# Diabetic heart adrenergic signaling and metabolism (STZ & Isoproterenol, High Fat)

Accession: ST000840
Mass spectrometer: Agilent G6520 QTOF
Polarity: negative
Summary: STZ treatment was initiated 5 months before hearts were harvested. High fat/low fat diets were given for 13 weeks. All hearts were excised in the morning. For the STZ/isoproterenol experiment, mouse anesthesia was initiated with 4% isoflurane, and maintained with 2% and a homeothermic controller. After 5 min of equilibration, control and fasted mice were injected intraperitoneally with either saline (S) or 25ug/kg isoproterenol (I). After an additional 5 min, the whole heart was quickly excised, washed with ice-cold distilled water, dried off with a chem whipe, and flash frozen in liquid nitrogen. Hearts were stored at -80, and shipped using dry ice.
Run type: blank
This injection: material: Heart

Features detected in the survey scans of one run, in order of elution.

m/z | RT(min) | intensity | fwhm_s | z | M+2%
635.369 | 19.13 | 5.8e2 | 5 | - | -
141.028 | 19.13 | 5.5e2 | 10 | - | -
283.067 | 19.15 | 1.3e3 | 6 | - | -
447.289 | 19.15 | 1.2e3 | 9 | - | -
320.994 | 19.15 | 1.0e3 | 7 | - | -
390.269 | 19.15 | 9.6e2 | 7 | - | -
176.061 | 19.15 | 7.0e2 | 9 | - | -
255.838 | 19.15 | 6.5e2 | 8 | - | -
309.121 | 19.15 | 5.7e2 | 5 | - | -
530.335 | 19.15 | 5.4e2 | 8 | - | -
214.932 | 19.16 | 1.3e3 | 5 | - | -
435.296 | 19.16 | 8.4e2 | 9 | - | -
118.030 | 19.16 | 7.8e2 | 6 | - | -
299.839 | 19.16 | 7.2e2 | 5 | - | -
172.847 | 19.16 | 7.0e2 | 5 | - | -
1159.990 | 19.16 | 5.8e2 | 40 | - | -
440.890 | 19.16 | 5.4e2 | 6 | - | -
603.973 | 19.18 | 1.2e3 | 8 | - | -
259.936 | 19.18 | 8.9e2 | 8 | - | -
476.348 | 19.18 | 7.5e2 | 5 | - | -
337.915 | 19.18 | 5.8e2 | 7 | - | -
503.292 | 19.20 | 1.3e3 | 7 | - | -
289.926 | 19.20 | 7.0e2 | 10 | - | -
982.270 | 19.21 | 6.6e2 | 10 | - | -
434.302 | 19.23 | 9.0e2 | 11 | - | -
423.287 | 19.23 | 5.7e2 | 5 | - | -
335.909 | 19.25 | 6.9e2 | 7 | - | -
416.277 | 19.25 | 6.1e2 | 4 | - | -
1040.031 | 19.25 | 5.9e2 | 17 | - | -
504.303 | 19.25 | 5.5e2 | 21 | - | -
366.891 | 19.26 | 1.3e3 | 5 | - | -
147.032 | 19.26 | 7.9e2 | 10 | - | -
176.049 | 19.26 | 6.1e2 | 9 | - | -
174.061 | 19.26 | 5.4e2 | 11 | - | -
447.275 | 19.28 | 1.2e3 | 68 | - | -
603.961 | 19.28 | 1.2e3 | 107 | - | -
581.366 | 19.28 | 9.3e2 | 52 | - | -
155.950 | 19.28 | 9.3e2 | 12 | - | -
259.925 | 19.28 | 6.5e2 | 6 | - | -
463.277 | 19.30 | 1.1e3 | 9 | - | -
311.909 | 19.30 | 8.0e2 | 7 | - | -
435.287 | 19.30 | 7.4e2 | 8 | - | -
288.090 | 19.30 | 6.3e2 | 13 | - | -
515.287 | 19.30 | 5.8e2 | 10 | - | -
408.282 | 19.31 | 1.1e3 | 85 | 1 | -
329.031 | 19.31 | 6.5e2 | 5 | - | -
416.272 | 19.31 | 6.2e2 | 22 | - | -
116.959 | 19.33 | 8.4e2 | 5 | - | -
473.281 | 19.33 | 7.0e2 | 9 | - | -
444.239 | 19.33 | 5.6e2 | 5 | - | -
352.861 | 19.35 | 8.1e2 | 22 | - | -
491.264 | 19.35 | 6.6e2 | 10 | - | -
173.080 | 19.36 | 7.7e2 | 7 | - | -
450.312 | 19.36 | 7.5e2 | 12 | - | -
275.107 | 19.36 | 7.0e2 | 10 | - | -
160.844 | 19.36 | 6.5e2 | 12 | - | -
423.277 | 19.36 | 6.2e2 | 13 | - | -
247.045 | 19.38 | 9.8e2 | 11 | - | -
325.024 | 19.38 | 8.5e2 | 10 | - | -
162.839 | 19.38 | 8.3e2 | 11 | - | -
501.270 | 19.38 | 7.4e2 | 13 | - | -
330.918 | 19.38 | 6.1e2 | 7 | - | -
477.270 | 19.38 | 5.8e2 | 14 | - | -
216.915 | 19.38 | 5.5e2 | 14 | - | -
176.899 | 19.40 | 6.6e2 | 11 | - | -
463.272 | 19.41 | 1.1e3 | 35 | - | -
255.824 | 19.41 | 5.6e2 | 14 | - | -
235.923 | 19.43 | 5.6e2 | 9 | - | -
209.935 | 19.45 | 8.9e2 | 39 | - | -
488.285 | 19.45 | 7.9e2 | 50 | - | -
501.266 | 19.45 | 6.4e2 | 16 | - | -
325.017 | 19.46 | 1.2e3 | 14 | - | -
290.909 | 19.46 | 8.8e2 | 28 | - | -
260.921 | 19.46 | 7.3e2 | 8 | - | -
130.995 | 19.46 | 7.0e2 | 19 | - | -
197.808 | 19.46 | 6.1e2 | 28 | - | -
366.887 | 19.48 | 1.3e3 | 14 | - | -
323.000 | 19.48 | 1.2e3 | 13 | - | -
134.895 | 19.48 | 1.2e3 | 14 | - | -
264.041 | 19.48 | 1.1e3 | 12 | - | -
1040.041 | 19.48 | 5.3e2 | 18 | - | -
323.004 | 19.49 | 1.3e3 | 10 | - | -
337.901 | 19.49 | 7.8e2 | 23 | - | -
160.842 | 19.49 | 7.6e2 | 17 | - | -
364.236 | 19.49 | 7.1e2 | 24 | - | -
959.973 | 19.51 | 1.1e3 | 148 | - | -
275.220 | 19.51 | 1.0e3 | 55 | - | -
473.282 | 19.51 | 9.2e2 | 25 | - | -
120.039 | 19.51 | 8.2e2 | 20 | - | -
176.896 | 19.51 | 7.2e2 | 12 | - | -
193.980 | 19.51 | 6.3e2 | 4 | - | -
255.821 | 19.51 | 6.2e2 | 16 | - | -
450.304 | 19.51 | 6.2e2 | 12 | - | -
434.297 | 19.53 | 1.2e3 | 80 | - | -
289.910 | 19.53 | 1.1e3 | 10 | - | -
297.820 | 19.53 | 8.2e2 | 16 | - | -
1122.024 | 19.53 | 8.1e2 | 20 | - | -
491.268 | 19.53 | 5.7e2 | 6 | - | -
173.079 | 19.53 | 5.4e2 | 8 | - | -
503.277 | 19.54 | 1.1e3 | 53 | - | -
259.021 | 19.54 | 8.9e2 | 6 | - | -
390.254 | 19.54 | 8.3e2 | 56 | - | -
423.273 | 19.54 | 7.8e2 | 26 | - | -
338.897 | 19.54 | 5.6e2 | 20 | - | -
435.281 | 19.56 | 9.0e2 | 13 | - | -
247.046 | 19.56 | 7.9e2 | 19 | - | -
490.290 | 19.56 | 7.2e2 | 17 | - | -
967.004 | 19.56 | 5.4e2 | 26 | - | -
174.954 | 19.58 | 1.3e3 | 9 | - | -
314.907 | 19.58 | 5.7e2 | 10 | - | -
530.323 | 19.58 | 5.6e2 | 29 | - | -
311.905 | 19.59 | 9.2e2 | 27 | - | -
257.925 | 19.64 | 1.3e3 | 26 | - | -
116.929 | 19.64 | 7.2e2 | 15 | - | -
332.860 | 19.64 | 6.8e2 | 45 | - | -
273.883 | 19.64 | 6.8e2 | 6 | - | -
991.962 | 19.64 | 5.8e2 | 9 | - | -
216.909 | 19.64 | 5.6e2 | 7 | - | -
314.901 | 19.66 | 6.4e2 | 16 | - | -
274.885 | 19.68 | 1.2e3 | 6 | - | -
337.897 | 19.68 | 8.2e2 | 11 | - | -
435.286 | 19.68 | 7.0e2 | 17 | - | -
450.312 | 19.68 | 6.1e2 | 16 | - | -
288.082 | 19.68 | 5.7e2 | 25 | - | -
343.996 | 19.69 | 1.1e3 | 22 | - | -
462.273 | 19.69 | 8.2e2 | 31 | - | -
440.871 | 19.69 | 6.5e2 | 30 | - | -
416.267 | 19.69 | 5.9e2 | 7 | - | -
1017.958 | 19.69 | 5.8e2 | 13 | - | -
504.304 | 19.69 | 5.6e2 | 21 | - | -
134.900 | 19.71 | 8.6e2 | 4 | - | -
137.936 | 19.71 | 5.4e2 | 10 | - | -
297.825 | 19.73 | 1.0e3 | 36 | - | -
338.893 | 19.73 | 8.1e2 | 34 | - | -
477.267 | 19.73 | 6.8e2 | 10 | - | -
236.919 | 19.73 | 6.1e2 | 11 | - | -
136.892 | 19.74 | 6.2e2 | 20 | - | -
350.862 | 19.74 | 6.0e2 | 29 | - | -
364.242 | 19.74 | 5.3e2 | 7 | - | -
325.025 | 19.76 | 7.5e2 | 10 | - | -
138.985 | 19.76 | 5.6e2 | 10 | - | -
329.032 | 19.76 | 5.5e2 | 6 | - | -
1159.990 | 19.76 | 5.3e2 | 83 | - | -
290.941 | 19.78 | 1.1e3 | 6 | - | -
257.928 | 19.78 | 1.0e3 | 8 | - | -
444.904 | 19.78 | 9.7e2 | 11 | - | -
348.916 | 19.79 | 1.3e3 | 12 | - | -
611.146 | 19.79 | 6.9e2 | 12 | - | -
340.927 | 19.79 | 6.2e2 | 10 | - | -
230.915 | 19.79 | 5.6e2 | 21 | - | -
215.914 | 19.79 | 5.5e2 | 24 | - | -
368.923 | 19.81 | 8.2e2 | 11 | - | -
459.308 | 19.81 | 7.0e2 | 135 | - | -
505.277 | 19.81 | 5.6e2 | 27 | - | -
255.235 | 19.83 | 1.3e3 | 9 | - | -
197.957 | 19.83 | 1.2e3 | 19 | - | -
352.856 | 19.83 | 1.0e3 | 10 | - | -
260.920 | 19.83 | 6.4e2 | 19 | - | -
192.963 | 19.83 | 5.8e2 | 14 | - | -
269.944 | 19.84 | 6.9e2 | 6 | - | -
338.899 | 19.84 | 6.0e2 | 11 | - | -
299.820 | 19.86 | 9.7e2 | 14 | - | -
501.269 | 19.86 | 7.1e2 | 9 | - | -
120.041 | 19.86 | 6.2e2 | 9 | - | -
476.333 | 19.88 | 7.0e2 | 57 | - | -
174.059 | 19.88 | 6.9e2 | 32 | - | -
380.905 | 19.88 | 5.9e2 | 47 | - | -
197.902 | 19.89 | 5.5e2 | 26 | - | -
450.312 | 19.91 | 6.6e2 | 6 | - | -
209.938 | 19.93 | 6.2e2 | 8 | - | -
370.869 | 19.94 | 1.0e3 | 36 | - | -
1010.006 | 19.94 | 6.9e2 | 76 | - | -
270.921 | 19.94 | 6.0e2 | 7 | - | -
416.271 | 19.96 | 7.5e2 | 46 | - | -
318.887 | 19.96 | 5.8e2 | 29 | - | -
314.910 | 19.98 | 7.3e2 | 13 | - | -
290.907 | 19.98 | 7.0e2 | 13 | - | -
297.822 | 19.99 | 1.1e3 | 12 | - | -
235.923 | 19.99 | 6.8e2 | 34 | - | -
288.084 | 19.99 | 6.7e2 | 12 | - | -
257.924 | 20.01 | 1.2e3 | 32 | - | -
444.244 | 20.01 | 5.7e2 | 13 | - | -
350.860 | 20.01 | 5.5e2 | 11 | - | -
330.918 | 20.03 | 7.6e2 | 39 | - | -
448.276 | 20.03 | 5.8e2 | 12 | - | -
366.900 | 20.06 | 1.3e3 | 13 | - | -
59.015 | 20.06 | 8.3e2 | 8 | - | -
489.276 | 20.08 | 1.3e3 | 11 | - | -
116.963 | 20.08 | 1.2e3 | 31 | - | -
423.274 | 20.08 | 7.8e2 | 26 | - | -
309.103 | 20.09 | 6.3e2 | 15 | - | -
230.919 | 20.09 | 5.6e2 | 10 | - | -
216.914 | 20.09 | 5.5e2 | 12 | - | -
421.034 | 20.11 | 1.0e3 | 9 | - | -
515.285 | 20.11 | 6.3e2 | 38 | - | -
197.959 | 20.11 | 6.0e2 | 16 | - | -
363.078 | 20.12 | 1.0e3 | 8 | - | -
176.896 | 20.12 | 7.2e2 | 21 | - | -
595.006 | 20.12 | 6.2e2 | 6 | - | -
439.052 | 20.14 | 1.3e3 | 10 | - | -
517.027 | 20.14 | 9.3e2 | 9 | - | -
144.050 | 20.14 | 7.3e2 | 9 | - | -
465.051 | 20.14 | 7.0e2 | 8 | - | -
325.021 | 20.16 | 9.1e2 | 35 | - | -
581.368 | 20.16 | 8.1e2 | 69 | - | -
216.019 | 20.16 | 7.0e2 | 5 | - | -
488.284 | 20.16 | 6.9e2 | 8 | - | -
278.155 | 20.16 | 5.5e2 | 12 | - | -
447.270 | 20.17 | 8.6e2 | 13 | - | -
290.915 | 20.17 | 6.3e2 | 11 | - | -
475.293 | 20.19 | 6.4e2 | 8 | - | -
290.907 | 20.22 | 9.3e2 | 24 | - | -
138.941 | 20.24 | 7.6e2 | 36 | - | -
463.267 | 20.26 | 1.1e3 | 12 | - | -
365.895 | 20.26 | 6.7e2 | 7 | - | -
435.281 | 20.27 | 7.9e2 | 65 | - | -
711.938 | 20.27 | 7.0e2 | 75 | - | -
432.268 | 20.27 | 5.5e2 | 24 | - | -
274.883 | 20.29 | 1.1e3 | 11 | - | -
503.278 | 20.29 | 9.8e2 | 105 | - | -
174.059 | 20.29 | 6.2e2 | 51 | - | -
617.346 | 20.29 | 5.5e2 | 48 | - | -
489.279 | 20.31 | 1.3e3 | 48 | - | -
1122.024 | 20.31 | 8.6e2 | 22 | - | -
463.275 | 20.32 | 9.7e2 | 19 | - | -
176.896 | 20.32 | 7.3e2 | 11 | - | -
395.867 | 20.32 | 5.3e2 | 34 | - | -
247.048 | 20.34 | 5.9e2 | 5 | - | -
114.934 | 20.36 | 1.3e3 | 15 | - | -
297.824 | 20.36 | 1.0e3 | 68 | - | -
501.265 | 20.37 | 7.0e2 | 31 | - | -
938.999 | 20.39 | 1.1e3 | 350 | - | -
473.285 | 20.39 | 6.8e2 | 45 | - | -
188.939 | 20.39 | 5.8e2 | 16 | - | -
991.952 | 20.39 | 5.6e2 | 90 | - | -
165.020 | 20.41 | 1.4e3 | 8 | - | -
289.913 | 20.42 | 8.3e2 | 14 | - | -
257.821 | 20.42 | 5.4e2 | 37 | - | -
442.867 | 20.44 | 6.9e2 | 33 | - | -
477.275 | 20.44 | 5.6e2 | 6 | - | -
216.917 | 20.46 | 5.7e2 | 8 | - | -
137.937 | 20.46 | 5.3e2 | 47 | - | -
1122.011 | 20.47 | 8.6e2 | 11 | - | -
450.310 | 20.47 | 5.9e2 | 23 | - | -
235.920 | 20.49 | 7.3e2 | 29 | - | -
276.932 | 20.51 | 5.6e2 | 14 | - | -
156.946 | 20.52 | 1.3e3 | 110 | - | -
462.269 | 20.52 | 7.7e2 | 5 | - | -
390.253 | 20.52 | 7.4e2 | 30 | - | -
488.275 | 20.52 | 6.1e2 | 7 | - | -
635.355 | 20.52 | 5.9e2 | 82 | - | -
247.043 | 20.54 | 7.4e2 | 20 | - | -
195.909 | 20.54 | 6.5e2 | 9 | - | -
141.017 | 20.54 | 5.4e2 | 28 | - | -
294.890 | 20.56 | 1.2e3 | 115 | - | -
311.906 | 20.61 | 1.1e3 | 63 | - | -
488.285 | 20.61 | 7.2e2 | 21 | - | -
216.915 | 20.61 | 6.3e2 | 48 | - | -
273.884 | 20.62 | 5.7e2 | 19 | - | -
504.303 | 20.62 | 5.7e2 | 35 | - | -
338.896 | 20.64 | 1.0e3 | 36 | - | -
215.914 | 20.64 | 5.9e2 | 64 | - | -
365.888 | 20.66 | 6.5e2 | 8 | - | -
257.923 | 20.67 | 1.3e3 | 12 | - | -
255.233 | 20.67 | 1.2e3 | 28 | - | -
489.284 | 20.69 | 1.2e3 | 21 | - | -
397.865 | 20.69 | 8.2e2 | 32 | - | -
380.904 | 20.69 | 7.0e2 | 25 | - | -
488.280 | 20.71 | 8.0e2 | 20 | - | -
235.923 | 20.71 | 7.3e2 | 40 | - | -
260.920 | 20.74 | 1.2e3 | 17 | - | -
501.271 | 20.74 | 6.4e2 | 15 | - | -
197.806 | 20.75 | 5.4e2 | 10 | - | -
275.222 | 20.77 | 9.7e2 | 39 | - | -
462.272 | 20.77 | 6.7e2 | 19 | - | -
299.820 | 20.77 | 6.3e2 | 9 | - | -
219.846 | 20.79 | 6.6e2 | 41 | - | -
364.239 | 20.79 | 5.6e2 | 16 | - | -
505.279 | 20.79 | 5.4e2 | 16 | - | -
434.299 | 20.82 | 1.0e3 | 28 | - | -
273.885 | 20.84 | 5.8e2 | 17 | - | -
450.314 | 20.85 | 6.2e2 | 7 | - | -
275.108 | 20.85 | 5.6e2 | 8 | - | -
711.938 | 20.87 | 8.1e2 | 27 | - | -
247.042 | 20.87 | 6.6e2 | 11 | - | -
515.289 | 20.87 | 5.9e2 | 33 | - | -
325.021 | 20.87 | 5.6e2 | 29 | - | -
116.963 | 20.89 | 1.2e3 | 46 | - | -
330.916 | 20.89 | 7.9e2 | 21 | - | -
233.056 | 20.90 | 9.8e2 | 8 | - | -
314.906 | 20.90 | 9.3e2 | 35 | - | -
116.960 | 20.90 | 8.8e2 | 15 | - | -
290.906 | 20.90 | 7.9e2 | 16 | - | -
313.907 | 20.90 | 7.0e2 | 60 | - | -
350.861 | 20.90 | 5.4e2 | 33 | - | -
289.909 | 20.92 | 9.2e2 | 32 | - | -
318.887 | 20.92 | 7.8e2 | 46 | - | -
197.957 | 20.92 | 5.8e2 | 60 | - | -
270.901 | 20.94 | 6.5e2 | 12 | - | -
474.846 | 20.95 | 5.4e2 | 31 | - | -
260.922 | 20.97 | 8.0e2 | 10 | - | -
408.282 | 20.97 | 7.3e2 | 25 | - | -
299.821 | 20.97 | 6.7e2 | 41 | - | -
188.940 | 20.97 | 6.1e2 | 38 | - | -
255.824 | 20.97 | 5.5e2 | 21 | - | -
289.913 | 20.99 | 9.0e2 | 10 | - | -
489.282 | 21.00 | 1.1e3 | 22 | - | -
463.272 | 21.00 | 1.1e3 | 47 | 1 | -
442.870 | 21.00 | 6.0e2 | 28 | - | -
332.858 | 21.02 | 9.3e2 | 37 | - | -
314.908 | 21.02 | 8.9e2 | 7 | - | -
330.918 | 21.02 | 8.5e2 | 26 | - | -
230.916 | 21.05 | 8.1e2 | 18 | - | -
474.840 | 21.05 | 6.1e2 | 32 | - | -
501.263 | 21.05 | 5.6e2 | 7 | - | -
176.046 | 21.07 | 1.1e3 | 85 | - | -
209.935 | 21.09 | 9.6e2 | 39 | - | -
370.870 | 21.10 | 1.2e3 | 50 | - | -
311.907 | 21.10 | 1.1e3 | 74 | - | -
314.905 | 21.10 | 1.1e3 | 19 | - | -
283.267 | 21.10 | 1.1e3 | 16 | - | -
966.999 | 21.10 | 5.4e2 | 23 | - | -
335.903 | 21.14 | 1.2e3 | 21 | - | -
174.061 | 21.14 | 5.7e2 | 31 | - | -
416.267 | 21.17 | 7.1e2 | 32 | - | -
488.288 | 21.17 | 7.1e2 | 13 | - | -
693.972 | 21.20 | 7.3e2 | 30 | - | -
137.936 | 21.22 | 5.3e2 | 53 | - | -
428.838 | 21.24 | 1.4e3 | 21 | - | -
137.892 | 21.24 | 7.9e2 | 6 | - | -
174.905 | 21.24 | 6.3e2 | 9 | - | -
310.987 | 21.27 | 1.1e3 | 14 | - | -
117.929 | 21.27 | 9.8e2 | 18 | - | -
299.824 | 21.27 | 6.4e2 | 11 | - | -
254.877 | 21.29 | 6.1e2 | 13 | - | -
255.879 | 21.30 | 6.5e2 | 9 | - | -
429.838 | 21.30 | 6.5e2 | 13 | - | -
275.881 | 21.32 | 6.6e2 | 20 | - | -
380.903 | 21.32 | 6.4e2 | 18 | - | -
501.264 | 21.32 | 6.1e2 | 27 | - | -
473.281 | 21.34 | 6.0e2 | 9 | - | -
275.219 | 21.35 | 6.6e2 | 13 | - | -
98.952 | 21.35 | 5.8e2 | 12 | - | -
132.899 | 21.37 | 7.6e2 | 17 | - | -
120.039 | 21.37 | 7.2e2 | 9 | - | -
197.904 | 21.37 | 5.9e2 | 36 | - | -
338.894 | 21.39 | 1.0e3 | 24 | - | -
314.910 | 21.40 | 9.4e2 | 9 | - | -
408.283 | 21.40 | 8.0e2 | 21 | - | -
397.867 | 21.40 | 7.8e2 | 29 | - | -
711.941 | 21.42 | 6.0e2 | 36 | - | -
290.902 | 21.42 | 5.6e2 | 6 | - | -
380.906 | 21.43 | 5.7e2 | 6 | - | -
270.898 | 21.47 | 1.0e3 | 22 | - | -
316.886 | 21.47 | 6.0e2 | 55 | - | -
473.280 | 21.48 | 5.9e2 | 53 | - | -
247.048 | 21.50 | 6.6e2 | 23 | - | -
337.902 | 21.52 | 1.1e3 | 11 | - | -
314.905 | 21.52 | 1.0e3 | 5 | - | -
330.864 | 21.52 | 6.2e2 | 12 | - | -
275.221 | 21.52 | 5.8e2 | 13 | - | -
294.888 | 21.55 | 1.0e3 | 24 | - | -
283.264 | 21.55 | 9.7e2 | 56 | - | -
330.920 | 21.55 | 7.2e2 | 4 | - | -
456.834 | 21.57 | 5.5e2 | 36 | - | -
395.870 | 21.58 | 6.5e2 | 49 | - | -
235.923 | 21.58 | 6.1e2 | 17 | - | -
959.975 | 21.60 | 7.5e2 | 54 | - | -
325.017 | 21.60 | 7.0e2 | 18 | - | -
299.817 | 21.60 | 5.4e2 | 12 | - | -
290.904 | 21.62 | 7.8e2 | 21 | - | -
141.014 | 21.62 | 6.6e2 | 7 | - | -
408.278 | 21.62 | 6.5e2 | 29 | - | -
447.274 | 21.63 | 8.3e2 | 63 | - | -
197.956 | 21.63 | 6.5e2 | 8 | - | -
488.276 | 21.63 | 5.5e2 | 6 | - | -
505.281 | 21.67 | 5.9e2 | 29 | - | -
603.960 | 21.68 | 1.1e3 | 41 | - | -
423.276 | 21.68 | 6.8e2 | 47 | - | -
188.940 | 21.68 | 6.0e2 | 30 | - | -
216.914 | 21.70 | 6.1e2 | 8 | - | -
313.910 | 21.72 | 6.4e2 | 47 | - | -
711.937 | 21.72 | 6.2e2 | 23 | - | -
247.049 | 21.73 | 7.8e2 | 8 | - | -
197.959 | 21.75 | 7.7e2 | 37 | - | -
1015.993 | 21.75 | 6.0e2 | 57 | - | -
260.923 | 21.77 | 8.7e2 | 11 | - | -
370.870 | 21.78 | 1.2e3 | 56 | - | -
306.077 | 21.80 | 5.5e2 | 36 | - | -
120.037 | 21.80 | 5.3e2 | 6 | - | -
299.821 | 21.82 | 8.1e2 | 16 | - | -
314.909 | 21.83 | 9.1e2 | 12 | - | -
434.295 | 21.83 | 7.0e2 | 56 | - | -
325.025 | 21.83 | 6.2e2 | 21 | - | -
435.280 | 21.83 | 6.0e2 | 8 | - | -
877.945 | 21.87 | 6.3e2 | 27 | - | -
215.913 | 21.87 | 5.4e2 | 16 | - | -
268.903 | 21.88 | 1.2e3 | 25 | - | -
289.910 | 21.88 | 9.4e2 | 86 | - | -
489.279 | 21.90 | 1.0e3 | 35 | - | -
